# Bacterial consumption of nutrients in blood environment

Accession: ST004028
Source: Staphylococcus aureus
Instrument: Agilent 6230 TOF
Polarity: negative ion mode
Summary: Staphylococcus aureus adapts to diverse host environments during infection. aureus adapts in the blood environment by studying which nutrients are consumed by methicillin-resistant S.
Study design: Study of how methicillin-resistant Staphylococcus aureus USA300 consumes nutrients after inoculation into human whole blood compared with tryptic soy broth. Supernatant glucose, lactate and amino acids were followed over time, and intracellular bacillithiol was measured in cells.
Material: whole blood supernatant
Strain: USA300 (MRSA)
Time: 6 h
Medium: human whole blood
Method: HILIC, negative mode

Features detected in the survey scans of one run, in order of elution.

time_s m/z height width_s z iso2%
107 398.110 1.4e4 14 - -
107 971.366 1.4e4 6 - -
107 771.501 1.2e4 10 1 -
107 457.120 1.1e4 15 - -
107 353.206 1.1e4 7 - -
107 330.949 1.1e4 12 - -
107 582.189 1.1e4 8 - -
107 210.031 1.1e4 8 - -
107 455.107 9.8e3 10 - -
107 283.132 8.7e3 5 - -
107 567.100 8.6e3 6 - -
107 373.060 8.5e3 7 - -
107 221.949 8.0e3 4 - -
107 239.057 7.4e3 19 - -
107 568.168 6.9e3 13 - -
108 354.886 2.9e4 8 - -
108 348.949 2.9e4 10 - -
108 590.099 2.5e4 6 - -
108 553.180 2.4e4 16 - -
108 174.946 2.2e4 8 - -
108 246.990 2.1e4 6 - -
108 700.173 1.8e4 15 - -
108 316.891 1.8e4 8 - -
108 456.103 1.6e4 10 - -
108 451.949 1.6e4 5 - -
108 396.852 1.6e4 7 - -
108 688.076 1.3e4 6 - -
108 591.136 1.1e4 7 - -
108 531.917 1.1e4 4 - -
108 378.908 1.1e4 6 - -
108 435.162 1.0e4 12 - -
108 208.015 8.6e3 31 - -
109 610.995 2.0e4 5 - -
109 378.853 2.0e4 8 - -
109 283.035 1.8e4 6 - -
109 643.104 1.6e4 15 - -
109 394.851 1.1e4 5 - -
109 479.022 1.1e4 6 - -
109 510.092 8.4e3 6 - -
110 589.017 2.3e4 9 - -
110 550.084 2.0e4 19 - -
110 635.170 1.8e4 27 - -
110 308.013 1.3e4 17 - -
110 852.294 1.2e4 9 - -
110 198.896 9.7e3 5 - -
110 723.321 7.8e3 13 - -
111 611.881 2.2e4 17 - -
112 733.147 1.6e4 24 - -
112 496.864 7.0e3 7 - -
113 284.986 1.3e4 9 - -
113 750.353 1.1e4 22 - -
113 671.133 9.9e3 9 - -
113 408.137 6.4e3 20 - -
114 1017.970 3.2e4 10 1 -
114 721.321 3.1e4 18 - -
114 521.135 2.6e4 12 - -
114 233.948 2.3e4 8 - -
114 1115.949 1.6e4 11 - -
114 707.308 1.5e4 16 - -
114 868.151 1.1e4 7 - -
114 157.007 8.2e3 4 - -
114 869.063 7.3e3 6 - -
114 836.481 7.1e3 7 - -
114 987.049 6.1e3 8 - -
114 883.059 6.0e3 6 - -
114 785.084 5.9e3 5 - -
115 867.086 2.1e4 12 - -
115 586.853 1.5e4 10 - -
115 747.128 1.0e4 10 - -
115 624.808 9.5e3 23 - -
115 965.061 6.7e3 5 - -
116 526.832 3.3e4 27 - -
116 749.350 2.6e4 18 - -
116 508.995 1.2e4 9 - -
116 608.834 1.1e4 24 - -
116 751.354 8.8e3 23 - -
116 652.756 7.5e3 9 - -
117 392.903 2.2e4 14 - -
117 407.136 2.1e4 25 - -
117 414.091 1.4e4 13 - -
117 632.785 1.1e4 16 - -
117 336.081 8.4e3 6 - -
117 379.091 8.3e3 11 - -
117 305.994 7.3e3 24 - -
117 708.307 6.3e3 9 - -
117 486.049 6.2e3 8 - -
118 416.860 3.2e4 16 - -
118 690.214 2.9e4 7 - -
118 266.968 2.5e4 26 - -
118 451.184 2.3e4 33 - -
118 378.852 2.2e4 8 - -
118 621.160 1.9e4 6 - -
118 428.856 1.8e4 32 - -
118 527.233 1.6e4 11 - -
118 891.385 1.6e4 22 1 -
118 394.851 1.4e4 7 - -
118 642.245 1.3e4 10 - -
118 62.963 1.3e4 9 - -
118 378.906 1.2e4 7 - -
118 556.793 1.0e4 7 - -
118 314.046 9.7e3 7 - -
118 572.789 7.4e3 10 - -
118 764.367 5.9e3 7 - -
118 574.786 5.9e3 5 - -
119 364.945 3.1e4 25 - -
119 274.918 2.9e4 7 - -
119 523.183 2.6e4 6 1 -
119 197.893 2.5e4 11 - -
119 288.998 2.3e4 13 - -
119 396.851 2.1e4 8 - -
119 178.884 1.5e4 6 - -
119 367.103 1.4e4 9 - -
119 298.885 1.3e4 7 - -
119 544.263 1.1e4 8 - -
119 475.107 1.0e4 10 - -
119 368.088 9.1e3 6 - -
119 421.018 8.8e3 6 - -
119 711.104 8.7e3 6 - -
119 482.062 8.6e3 26 - -
119 406.074 7.4e3 30 - -
119 345.020 7.1e3 12 - -
119 537.096 6.9e3 5 - -
119 255.913 6.8e3 6 - -
119 221.951 6.5e3 6 - -
119 568.162 6.5e3 6 - -
120 174.947 3.0e4 7 - -
120 489.244 2.2e4 6 1 -
120 316.889 2.2e4 7 - -
120 421.143 1.8e4 27 - -
120 265.146 1.7e4 8 - -
120 268.988 1.7e4 27 - -
120 165.024 1.6e4 10 - -
120 263.013 1.6e4 6 - -
120 461.213 1.6e4 7 - -
120 180.032 1.5e4 9 - -
120 384.081 1.5e4 21 - -
120 473.117 1.4e4 7 - -
120 88.987 1.4e4 6 - -
120 341.196 1.2e4 8 - -
120 287.999 1.2e4 10 - -
120 691.270 1.1e4 7 - -
120 451.948 1.1e4 8 - -
120 178.839 1.1e4 6 - -
120 435.166 1.1e4 15 - -
120 583.200 1.1e4 17 - -
120 434.855 1.1e4 9 - -
120 531.913 1.0e4 7 - -
120 517.187 9.9e3 10 - -
120 245.001 9.8e3 4 - -
120 103.003 9.6e3 5 - -
120 809.080 9.5e3 8 - -
120 536.010 9.2e3 5 - -
120 175.019 9.1e3 11 - -
120 166.016 9.1e3 7 - -
120 337.051 8.7e3 15 - -
120 566.215 7.9e3 9 - -
120 490.121 7.9e3 5 - -
120 236.093 7.8e3 8 - -
120 147.027 7.7e3 6 - -
120 624.201 7.5e3 14 - -
120 474.814 7.1e3 5 - -
120 908.144 7.1e3 6 - -
120 810.162 7.0e3 4 - -
120 499.144 6.5e3 14 - -
120 122.975 6.4e3 32 - -
121 475.233 2.7e4 5 1 51
121 489.130 2.3e4 4 - -
121 507.201 1.6e4 5 - -
121 479.173 1.6e4 13 - -
121 515.177 1.6e4 19 - -
121 582.179 1.5e4 15 - -
121 182.031 1.3e4 20 - -
121 373.983 8.5e3 6 - -
121 581.107 8.4e3 27 - -
121 463.228 7.8e3 8 - -
121 447.199 7.1e3 5 - -
121 620.260 7.0e3 11 - -
121 497.169 6.6e3 11 - -
121 504.162 6.5e3 14 - -
121 516.188 6.2e3 6 - -
121 160.969 5.9e3 8 - -
121 239.061 5.9e3 8 - -
122 192.956 2.0e4 14 - -
122 505.233 1.6e4 12 1 -
122 649.254 1.5e4 8 - -
122 371.986 1.4e4 10 - -
122 655.251 9.2e3 22 - -
122 502.155 8.2e3 9 - -
122 204.974 7.5e3 12 - -
122 183.001 7.3e3 9 - -
122 547.224 7.2e3 18 - -
122 806.973 6.7e3 20 - -
123 483.120 3.0e4 23 1 -
123 171.005 2.1e4 13 - -
123 522.222 2.1e4 15 - -
123 590.098 1.5e4 11 - -
123 178.886 1.4e4 5 - -
123 513.156 1.3e4 11 - -
123 554.241 1.2e4 8 - -
123 536.230 1.0e4 11 - -
123 747.237 9.2e3 11 - -
123 491.958 8.0e3 23 - -
123 400.076 7.6e3 8 - -
123 223.034 7.5e3 8 - -
123 667.317 7.3e3 6 - -
123 819.422 6.4e3 24 - -
124 508.203 2.0e4 13 - -
124 688.077 9.2e3 11 - -
124 549.238 8.7e3 15 - -
124 415.052 6.4e3 8 - -
125 582.281 1.3e4 13 - -
125 1117.026 1.1e4 10 - -
125 527.914 1.1e4 27 - -
125 707.893 9.5e3 21 - -
125 492.045 7.3e3 13 - -
125 537.211 6.7e3 10 - -
125 181.027 6.4e3 9 - -
126 453.130 3.0e4 10 - -
126 413.963 2.7e4 18 - -
126 610.996 2.3e4 12 - -
126 254.982 2.1e4 34 - -
126 625.891 1.0e4 25 - -
127 708.975 1.6e4 13 - -
127 513.017 1.1e4 9 - -
127 315.993 8.6e3 8 - -
127 256.090 7.5e3 8 - -
127 734.212 7.4e3 17 - -
128 1056.949 3.0e4 53 - -
128 669.984 1.4e4 7 - -
128 631.898 1.1e4 16 - -
128 284.986 8.3e3 9 - -
128 292.069 6.7e3 4 - -
128 524.183 6.3e3 13 - -
129 204.978 9.0e3 11 - -
129 277.032 8.8e3 11 - -
129 572.006 8.5e3 6 - -
129 414.869 8.4e3 11 - -
129 279.042 7.6e3 13 - -
129 217.042 6.1e3 4 - -
130 521.134 1.9e4 5 - -
130 208.956 1.8e4 15 - -
130 729.875 1.7e4 20 - -
130 827.852 1.1e4 23 - -
130 391.153 1.1e4 16 - -
130 792.311 7.5e3 7 - -
130 195.810 7.5e3 6 - -
131 693.252 3.1e4 9 - -
131 749.350 3.1e4 8 1 23
131 521.197 2.0e4 10 - -
131 728.793 1.8e4 26 - -
131 763.367 1.3e4 8 1 -
131 1067.928 1.1e4 112 - -
131 646.790 1.1e4 25 - -
131 509.201 9.4e3 27 - -
131 513.822 7.1e3 4 - -
131 766.284 6.8e3 5 - -
131 325.010 6.5e3 15 - -
132 233.948 2.2e4 12 - -
132 707.308 1.9e4 7 1 -
132 507.184 1.6e4 4 - -
132 765.209 1.6e4 9 - -
132 465.173 1.0e4 12 - -
132 691.282 9.0e3 8 - -
132 435.171 8.0e3 7 - -
132 1011.653 7.2e3 7 1 -
132 908.147 6.8e3 5 - -
132 400.909 6.2e3 51 - -
133 133.923 3.2e4 11 - -
133 519.195 2.1e4 26 - -
133 690.214 1.9e4 8 - -
133 667.238 1.7e4 9 1 -
133 523.184 1.6e4 9 - -
133 505.169 1.2e4 8 - -
133 593.239 1.2e4 9 - -
133 494.249 1.1e4 11 - -
133 503.166 1.0e4 13 - -
133 517.201 8.0e3 6 - -
133 711.101 7.0e3 6 - -
133 469.117 6.8e3 12 - -
134 494.173 1.7e4 8 - -
134 495.183 1.6e4 56 - -
134 505.239 9.9e3 8 - -
134 1038.000 8.3e3 11 - -
134 810.167 8.0e3 6 - -
134 601.205 6.4e3 10 - -
135 438.031 2.6e4 10 - -
135 636.950 8.3e3 6 - -
135 477.224 7.3e3 8 - -
135 242.073 7.1e3 5 - -
136 419.019 1.8e4 12 - -
136 520.203 9.8e3 5 - -
136 733.851 9.3e3 7 - -
136 421.011 7.2e3 35 - -
137 340.054 2.3e4 11 1 -
137 321.040 1.7e4 12 - -
137 367.099 1.0e4 22 - -
137 544.033 8.3e3 9 - -
137 516.997 8.1e3 11 - -
138 542.951 1.8e4 9 - -
138 628.287 7.3e3 10 - -
138 687.383 6.3e3 7 - -
139 640.929 1.3e4 9 - -
139 695.002 8.7e3 5 - -
139 792.980 8.2e3 6 - -
139 260.045 7.8e3 5 - -
139 765.943 7.8e3 6 - -
139 165.019 7.5e3 6 - -
139 484.121 7.5e3 9 - -
139 422.164 7.3e3 4 - -
139 638.398 7.2e3 5 - -
139 912.940 7.1e3 5 - -
139 697.312 6.8e3 9 - -
139 400.077 6.8e3 13 - -
139 447.203 6.1e3 11 - -
140 472.013 3.2e4 6 - -
140 439.919 3.0e4 13 - -
140 135.027 2.8e4 11 - -
140 564.932 2.6e4 9 - -
140 223.982 2.0e4 11 - -
140 222.981 1.9e4 9 - -
140 569.990 1.5e4 8 - -
140 243.967 1.5e4 9 - -
140 787.924 1.3e4 8 - -
140 689.944 1.2e4 8 - -
140 466.957 1.1e4 8 - -
140 684.884 9.1e3 10 - -
140 510.157 8.6e3 9 - -
140 181.033 8.5e3 7 - -
140 700.904 8.4e3 7 - -
140 678.886 8.2e3 9 - -
140 474.014 7.8e3 4 - -
140 698.369 7.7e3 7 - -
140 664.908 7.7e3 8 - -
140 591.962 7.2e3 5 - -
140 602.215 6.9e3 23 - -
140 880.853 6.8e3 9 - -
140 551.265 6.2e3 10 - -
140 907.877 6.0e3 5 - -
140 357.917 5.9e3 5 - -
141 554.252 1.7e4 14 - -
141 126.002 1.6e4 11 - -
141 760.888 1.5e4 11 - -
141 436.181 1.5e4 11 - -
141 885.902 9.9e3 8 - -
141 251.018 9.5e3 6 - -
141 270.999 8.0e3 12 - -
141 553.871 7.4e3 13 - -
141 455.894 6.4e3 9 - -
141 1045.980 6.2e3 54 - -
142 782.867 7.6e3 9 - -
142 157.002 7.3e3 15 - -
142 204.981 7.0e3 7 - -
142 461.900 5.9e3 9 - -
143 568.267 2.9e4 14 - -
143 381.109 2.4e4 12 - -
144 582.283 2.3e4 13 1 -
144 256.090 1.4e4 7 - -
144 505.167 1.1e4 7 - -
144 596.295 1.1e4 15 - -
144 562.286 7.8e3 9 - -
144 385.131 6.1e3 10 - -
144 771.808 6.1e3 4 - -
144 452.188 5.9e3 23 - -
145 505.242 1.1e4 7 - -
145 279.046 1.1e4 10 - -
145 182.025 9.3e3 22 - -
145 763.371 9.2e3 10 - -
145 509.079 8.5e3 36 - -
145 362.963 7.8e3 12 - -
145 511.941 6.8e3 9 - -
145 288.994 6.5e3 9 - -
145 1063.932 6.1e3 114 - -
146 493.234 2.8e4 11 - -
146 512.824 2.5e4 11 - -
146 721.319 2.3e4 14 1 25
146 208.955 1.3e4 13 - -
146 707.307 1.1e4 13 1 -
146 292.068 1.0e4 12 - -
146 523.092 9.9e3 9 - -
146 560.275 8.7e3 7 - -
146 504.157 8.6e3 18 - -
146 625.262 7.5e3 10 - -
146 550.024 7.3e3 6 - -
146 547.220 7.0e3 10 - -
146 235.991 6.4e3 16 - -
147 749.351 1.9e4 12 1 37
147 479.190 1.7e4 6 - -
147 471.131 1.4e4 41 1 -
147 217.045 1.4e4 9 - -
147 610.800 1.4e4 10 - -
147 426.160 1.2e4 19 - -
147 669.981 1.2e4 8 - -
147 572.006 9.6e3 8 - -
147 517.190 8.3e3 34 - -
147 461.189 7.9e3 11 - -
147 432.856 6.1e3 9 - -
148 489.128 2.1e4 11 1 -
148 503.158 1.5e4 8 - -
148 569.262 1.5e4 24 - -
148 523.087 9.3e3 18 - -
